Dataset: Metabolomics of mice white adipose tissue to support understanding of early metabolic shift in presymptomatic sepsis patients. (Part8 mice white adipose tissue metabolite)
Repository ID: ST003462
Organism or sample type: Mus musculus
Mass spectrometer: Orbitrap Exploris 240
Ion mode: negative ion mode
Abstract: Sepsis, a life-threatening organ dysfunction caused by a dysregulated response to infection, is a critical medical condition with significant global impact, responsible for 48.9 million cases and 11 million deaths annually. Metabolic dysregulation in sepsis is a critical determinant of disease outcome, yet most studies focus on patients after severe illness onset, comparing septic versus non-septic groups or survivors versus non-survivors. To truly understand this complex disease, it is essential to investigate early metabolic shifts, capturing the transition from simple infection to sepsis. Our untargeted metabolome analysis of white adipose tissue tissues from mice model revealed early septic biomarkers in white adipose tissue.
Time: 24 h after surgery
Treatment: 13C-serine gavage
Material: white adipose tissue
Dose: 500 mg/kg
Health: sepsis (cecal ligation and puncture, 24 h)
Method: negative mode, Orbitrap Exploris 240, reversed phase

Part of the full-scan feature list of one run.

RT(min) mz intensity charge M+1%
4.96 248.887 8.8e4 - -
4.96 257.819 6.1e4 - -
4.96 247.962 5.9e4 - -
4.96 210.884 5.6e4 - -
4.96 482.790 5.3e4 - -
4.96 656.715 5.2e4 1 23
4.96 275.880 5.0e4 - -
4.96 189.870 4.9e4 - -
4.98 221.947 3.1e5 - -
4.98 207.837 2.7e5 - -
4.98 205.840 2.6e5 - -
4.98 197.902 2.5e5 - -
4.98 211.918 1.9e5 - -
4.98 219.845 1.9e5 - -
4.98 177.957 1.5e5 - -
4.98 221.842 1.3e5 - -
4.98 101.941 1.2e5 - -
4.98 163.847 1.1e5 - -
4.98 511.793 1.0e5 - -
4.98 219.863 1.0e5 - -
4.98 123.902 1.0e5 - -
4.98 231.871 1.0e5 - -
4.98 143.935 9.9e4 - -
4.98 161.850 9.7e4 - -
4.98 167.928 9.6e4 - -
4.98 223.902 9.1e4 - -
4.98 199.899 8.7e4 - -
4.98 209.834 8.7e4 - -
4.98 238.875 8.2e4 - -
4.98 153.913 8.1e4 - -
4.98 465.787 8.0e4 - -
4.98 237.934 7.9e4 - -
4.98 187.873 7.2e4 - -
4.98 144.923 6.7e4 - -
4.98 129.867 6.7e4 - -
4.98 303.913 6.6e4 - -
4.98 293.885 6.6e4 - -
4.98 248.904 6.5e4 - -
4.98 179.936 6.5e4 - -
4.98 453.786 6.0e4 - -
